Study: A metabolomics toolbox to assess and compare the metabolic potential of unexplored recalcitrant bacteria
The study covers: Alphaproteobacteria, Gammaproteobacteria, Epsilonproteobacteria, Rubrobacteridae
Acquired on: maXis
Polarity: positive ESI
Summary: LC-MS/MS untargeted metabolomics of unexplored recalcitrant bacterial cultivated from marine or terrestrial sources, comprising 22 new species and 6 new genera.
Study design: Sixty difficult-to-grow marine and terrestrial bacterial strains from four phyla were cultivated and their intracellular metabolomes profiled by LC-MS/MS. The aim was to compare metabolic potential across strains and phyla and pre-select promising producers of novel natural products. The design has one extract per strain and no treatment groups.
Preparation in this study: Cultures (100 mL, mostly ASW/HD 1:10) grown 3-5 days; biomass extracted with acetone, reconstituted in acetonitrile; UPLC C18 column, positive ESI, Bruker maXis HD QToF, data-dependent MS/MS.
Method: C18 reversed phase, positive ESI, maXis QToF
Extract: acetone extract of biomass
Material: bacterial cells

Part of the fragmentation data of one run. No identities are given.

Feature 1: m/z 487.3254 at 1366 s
[486.3512, 39]  [486.8548, 25]  [487.3241, 999]  [487.3602, 213]

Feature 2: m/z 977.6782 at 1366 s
[309.2807, 12]  [907.6322, 49]  [908.6349, 31]  [977.6830, 999]

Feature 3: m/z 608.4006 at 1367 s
[277.2172, 19]  [606.4010, 119]  [608.3998, 999]

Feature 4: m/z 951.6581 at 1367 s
[639.3585, 14]  [949.6347, 6]  [949.7131, 14]  [951.6595, 999]

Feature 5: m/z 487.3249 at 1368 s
[486.3544, 52]  [486.8529, 24]  [487.3251, 999]  [487.3603, 198]

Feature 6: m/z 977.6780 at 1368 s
[226.9529, 11]  [309.2810, 16]  [907.6351, 34]  [908.6376, 18]
[975.6659, 15]  [977.6862, 999]

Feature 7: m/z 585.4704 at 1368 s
[582.9054, 27]  [583.4042, 48]  [583.4541, 135]  [585.4703, 999]

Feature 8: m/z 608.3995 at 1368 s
[199.1345, 24]  [606.4052, 75]  [608.4014, 999]

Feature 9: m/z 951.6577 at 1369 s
[639.3572, 17]  [640.3606, 5]  [949.6148, 6]  [949.7180, 19]
[951.6601, 999]

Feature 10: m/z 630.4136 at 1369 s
[199.1327, 33]  [277.2171, 41]  [628.4173, 114]  [630.4148, 999]

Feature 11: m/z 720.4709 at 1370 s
[309.2796, 36]  [321.2430, 25]  [654.4359, 24]  [717.9717, 24]
[718.4853, 73]  [720.4734, 999]

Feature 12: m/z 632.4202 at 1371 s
[277.2162, 14]  [629.9248, 37]  [630.4131, 367]  [630.5007, 80]
[630.9147, 363]  [632.4186, 999]
